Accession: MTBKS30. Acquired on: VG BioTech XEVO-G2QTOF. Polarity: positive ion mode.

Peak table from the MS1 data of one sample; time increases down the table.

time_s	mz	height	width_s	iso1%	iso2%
168	1089.228	3.5e2	14	-	-
168	803.114	2.6e2	23	-	-
168	175.059	2.0e2	9	-	-
169	281.101	3.8e2	7	-	-
169	734.655	2.2e2	15	-	-
169	535.135	1.8e2	19	-	-
170	519.155	3.5e2	13	-	-
170	137.056	2.8e2	14	-	-
170	382.060	2.6e2	15	-	-
170	726.201	2.6e2	7	-	-
170	394.584	2.1e2	12	-	-
170	469.110	1.9e2	12	-	-
170	1419.368	1.5e2	18	-	-
170	483.208	1.5e2	11	-	-
171	1089.256	4.6e2	5	-	-
171	1090.758	4.4e2	6	-	-
171	448.113	3.6e2	15	-	-
171	712.209	3.5e2	17	-	-
171	723.189	2.7e2	27	-	-
171	245.079	2.2e2	13	-	-
171	1444.346	2.0e2	7	-	-
171	251.147	2.0e2	12	-	-
171	659.175	1.5e2	10	-	-
173	705.150	4.8e2	8	-	-
173	487.136	2.9e2	11	-	-
173	689.176	2.8e2	13	-	-
173	723.173	2.6e2	18	-	-
173	749.162	1.8e2	17	-	-
173	119.084	1.2e2	8	-	-
175	295.114	3.7e2	5	-	-
175	706.174	3.4e2	12	-	-
175	724.206	1.5e2	11	-	-
175	339.046	1.2e2	12	-	-
176	666.223	2.2e2	8	-	-
176	151.075	1.7e2	10	-	-
176	501.143	1.6e2	15	-	-
177	193.071	4.6e2	9	-	-
177	684.232	4.0e2	4	-	-
177	157.047	3.0e2	8	-	-
177	516.114	2.5e2	7	-	-
177	775.217	2.2e2	5	-	-
177	205.129	2.0e2	8	-	-
177	658.146	2.0e2	9	-	-
177	127.075	1.7e2	11	-	-
177	129.056	1.5e2	28	-	-
177	515.174	1.2e2	4	-	-
178	205.122	4.4e2	7	-	-
178	660.176	3.6e2	7	-	-
178	147.083	1.5e2	9	-	-
178	402.586	1.2e2	11	-	-
178	403.198	1.2e2	17	-	-
179	705.163	3.5e2	5	-	-
179	531.151	2.6e2	6	-	-
179	871.228	2.1e2	11	-	-
181	167.107	1.4e2	11	-	-
181	341.058	1.2e2	16	-	-
182	179.031	2.6e2	15	-	-
182	156.104	2.4e2	7	-	-
182	130.157	2.0e2	8	-	-
182	153.126	1.8e2	20	-	-
182	871.210	1.7e2	13	-	-
182	171.100	1.5e2	13	-	-
182	523.198	1.4e2	8	-	-
183	499.189	4.1e2	3	-	-
183	251.137	1.1e2	8	-	-
184	707.222	3.0e2	7	-	-
184	135.047	1.4e2	9	-	-
184	173.133	1.4e2	7	-	-
185	601.093	2.7e2	9	-	-
185	1116.183	1.8e2	10	-	-
186	551.123	2.1e2	8	-	-
187	691.197	3.6e2	12	-	-
187	517.129	3.2e2	8	-	-
187	179.036	2.4e2	11	-	-
187	561.118	2.4e2	9	-	-
187	1063.317	2.1e2	9	-	-
189	354.086	4.6e2	13	-	-
189	596.221	3.3e2	6	-	-
189	747.146	2.9e2	18	-	-
189	447.116	2.4e2	9	-	-
189	1063.294	2.3e2	9	55	-
189	265.160	1.7e2	7	-	-
189	193.068	1.5e2	7	-	-
189	427.183	1.5e2	8	-	-
190	693.201	4.3e2	7	-	-
190	549.248	3.7e2	17	-	-
190	337.088	3.5e2	4	-	-
190	426.174	2.3e2	10	-	-
190	675.199	1.6e2	6	-	-
190	265.150	1.2e2	7	-	-
191	711.202	2.1e2	8	-	-
192	325.068	3.6e2	7	-	-
192	691.177	2.2e2	4	-	-
192	183.099	1.6e2	8	-	-
193	871.228	3.7e2	10	-	-
193	596.271	3.2e2	5	-	-
193	312.126	2.7e2	4	-	-
193	354.101	1.9e2	4	-	-
193	169.084	1.4e2	20	-	-
193	607.160	1.4e2	4	-	-
193	229.155	3.7e2	6	-	-
193	549.171	3.1e2	9	-	-
193	473.244	3.0e2	8	-	-
193	189.126	2.7e2	5	-	-
193	444.155	1.9e2	10	-	-
194	531.149	4.8e2	6	-	-
194	484.197	2.1e2	6	-	-
194	227.130	1.8e2	7	-	-
194	694.232	1.8e2	10	-	-
194	369.185	1.3e2	6	-	-
195	495.217	4.2e2	9	34	-
195	481.169	2.9e2	7	33	-
195	137.059	2.3e2	6	-	-
195	707.166	2.2e2	10	-	-
197	594.208	4.1e2	4	-	-
197	127.036	2.3e2	6	-	-
197	757.210	1.8e2	10	-	-
197	85.029	1.5e2	6	-	-
197	182.081	4.0e2	8	-	-
197	147.116	3.2e2	5	-	-
197	365.132	1.8e2	10	-	-
197	89.504	1.5e2	10	-	-
197	97.027	1.2e2	7	-	-
198	165.056	4.5e2	6	-	-
198	359.144	3.3e2	7	-	-
198	133.061	2.2e2	6	-	-
198	346.142	1.4e2	8	-	-
198	373.132	1.3e2	15	-	-
198	343.088	1.1e2	9	-	-
199	163.074	4.1e2	8	-	-
199	197.078	2.3e2	10	-	-
199	359.170	2.1e2	11	-	-
199	111.020	1.6e2	17	-	-
199	537.211	1.6e2	4	-	-
199	329.148	1.5e2	6	-	-
200	191.107	3.6e2	6	-	-
200	211.136	3.2e2	10	-	-
200	594.266	3.1e2	8	-	-
200	425.084	3.1e2	8	-	-
200	871.216	3.0e2	15	-	-
200	183.101	2.4e2	9	-	-
200	375.150	2.4e2	6	-	-
200	181.120	2.2e2	12	-	-
200	163.060	1.9e2	8	-	-
200	723.221	1.8e2	9	-	-
200	427.135	1.7e2	9	-	-
200	652.251	1.7e2	17	-	-
200	434.234	1.5e2	7	-	-
200	694.192	1.4e2	11	-	-
201	345.129	4.8e2	10	-	-
201	402.178	4.6e2	5	-	-
201	580.260	2.2e2	9	-	-
201	853.213	2.2e2	5	-	-
201	693.218	2.2e2	20	-	-
201	223.132	1.8e2	13	-	-
201	179.065	1.3e2	14	-	-
201	186.054	1.2e2	6	-	-
201	711.211	1.2e2	14	-	-
202	694.221	2.8e2	10	-	-
202	580.272	2.0e2	7	-	-
202	872.241	1.8e2	20	-	-
205	709.190	4.6e2	12	-	-
205	167.107	2.0e2	13	-	-
205	417.147	1.7e2	8	-	-
206	385.122	3.2e2	7	-	-
206	175.083	1.2e2	11	-	-
207	517.147	1.7e2	18	-	-
208	165.090	4.8e2	6	-	-
208	227.164	4.4e2	15	-	-
208	121.100	3.4e2	5	-	-
208	145.099	2.7e2	6	-	-
208	430.244	2.6e2	8	-	-
208	481.141	1.4e2	12	-	-
209	107.086	2.5e2	6	-	-
209	131.087	2.2e2	7	-	-
212	442.228	3.8e2	7	-	-
212	233.084	3.7e2	5	-	-
212	483.199	3.1e2	8	-	-
212	145.048	2.7e2	8	-	-
212	325.108	2.5e2	8	-	-
212	182.985	2.2e2	11	-	-
212	670.256	1.4e2	7	-	-
213	604.260	3.2e2	9	-	-
213	492.184	3.0e2	8	-	-
213	223.129	2.5e2	8	-	-
213	541.203	1.9e2	9	-	-
214	782.302	2.4e2	5	-	-
214	249.114	1.9e2	3	-	-
215	330.134	3.3e2	5	-	-
215	636.233	2.3e2	5	-	-
215	209.116	2.1e2	8	-	-
215	605.251	1.8e2	7	-	-
215	710.200	1.7e2	4	-	-
216	525.194	4.1e2	5	-	-
216	173.060	4.0e2	3	-	-
216	219.101	3.6e2	7	-	-
216	803.205	3.5e2	7	-	-
216	217.087	3.1e2	7	-	-
216	532.303	2.1e2	2	-	-
216	312.128	1.5e2	7	-	-
